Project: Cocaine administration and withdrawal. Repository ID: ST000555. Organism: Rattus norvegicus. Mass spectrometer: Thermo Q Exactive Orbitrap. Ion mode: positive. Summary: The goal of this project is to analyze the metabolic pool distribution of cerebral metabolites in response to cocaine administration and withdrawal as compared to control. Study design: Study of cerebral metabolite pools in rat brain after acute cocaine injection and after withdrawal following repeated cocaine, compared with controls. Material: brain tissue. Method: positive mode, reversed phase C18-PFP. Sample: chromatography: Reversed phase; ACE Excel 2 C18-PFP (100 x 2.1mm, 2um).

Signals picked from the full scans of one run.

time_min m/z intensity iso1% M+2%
1.03 926.8 3.7e4 50 -
1.03 667.1 3.3e4 - -
1.04 274.1 4.3e4 - -
1.04 182.0 4.0e4 - -
1.04 217.2 1.4e5 14 -
1.04 164.1 3.4e4 - -
1.06 245.1 1.2e5 - -
1.06 324.0 1.3e5 22 -
1.06 810.8 1.2e5 31 10
1.07 454.1 9.7e4 23 -
1.07 641.7 8.8e4 - -
1.07 882.1 5.3e4 46 -
1.07 648.8 4.7e4 - -
1.07 247.1 3.7e4 - -
1.08 227.6 7.3e4 - -
1.08 167.1 5.0e4 - -
1.09 168.2 7.6e4 - -
1.09 252.2 5.6e4 - -
1.10 203.2 9.3e4 - -
1.10 204.2 5.5e4 - -
1.10 230.1 4.5e4 - -
1.10 91.2 1.1e5 - -
1.10 192.2 5.5e4 - -
1.10 930.1 4.8e4 - -
1.10 108.2 4.1e4 - -
1.10 109.1 3.9e4 - -
1.11 996.4 7.7e4 - -
1.11 503.5 5.5e4 - -
1.11 371.1 5.5e4 - -
1.11 187.0 4.7e4 - -
1.11 193.0 3.6e4 - -
1.11 936.1 3.5e4 - -
1.12 503.9 1.6e5 - -
1.12 185.1 1.1e5 - -
1.12 352.8 8.9e4 34 -
1.12 925.3 5.6e4 34 -
1.12 841.2 4.7e4 - -
1.12 933.4 4.7e4 - -
1.13 327.7 9.3e4 9 -
1.13 671.7 7.2e4 - -
1.13 839.8 6.5e4 - -
1.13 924.7 4.0e4 - -
1.13 655.8 1.3e5 - -
1.13 213.0 3.4e4 - -
1.14 107.2 1.1e5 - -
1.14 488.0 1.1e5 - -
1.14 488.7 9.5e4 - -
1.14 136.2 6.6e4 - -
1.14 212.4 4.5e4 - -
1.14 908.1 3.5e4 79 -
1.14 301.7 1.3e5 - -
1.14 533.4 1.1e5 26 -
1.14 297.0 7.2e4 - -
1.14 701.6 6.4e4 - -
1.14 104.2 6.2e4 - -
1.14 298.1 6.1e4 - -
1.15 293.9 6.6e4 7 -
1.15 133.2 5.6e4 - -
1.15 346.8 4.5e4 27 -
1.15 131.1 1.3e5 - -
1.15 454.1 1.1e5 22 9
1.15 261.2 1.1e5 - -
1.15 345.7 7.8e4 - -
1.15 262.2 7.2e4 29 18
1.15 316.9 7.1e4 22 -
1.15 286.0 5.1e4 24 -
1.15 722.7 4.1e4 - -
1.15 288.8 4.0e4 - -
1.16 247.1 1.4e5 23 6
1.16 415.7 9.9e4 28 -
1.16 250.1 7.7e4 - -
1.16 215.2 5.8e4 - -
1.16 990.1 5.1e4 - -
1.16 350.0 4.5e4 - -
1.16 375.3 3.4e4 - -
1.17 258.1 1.0e5 - -
1.17 113.3 5.6e4 - -
1.17 189.2 3.8e4 - -
1.17 194.3 3.6e4 - -
1.18 80.2 4.6e4 - -
1.21 594.3 6.1e4 28 -
1.21 596.4 3.9e4 - -
1.22 324.1 1.1e5 - -
1.22 286.4 5.5e4 - -
1.23 657.8 1.6e5 - -
1.23 666.4 1.0e5 - -
1.23 667.2 9.0e4 36 12
1.23 649.1 6.5e4 - -
1.24 972.8 5.8e4 - -
1.24 677.4 5.8e4 35 -
1.24 211.1 5.1e4 - -
1.24 765.9 4.3e4 - -
1.24 685.3 4.2e4 29 -
1.25 317.9 1.1e5 - -
1.25 346.2 1.3e5 18 -
1.25 730.0 8.5e4 28 -
1.25 460.0 7.2e4 21 13
1.25 325.0 4.5e4 22 -
1.25 765.5 3.7e4 62 -
1.26 900.6 1.2e5 - -
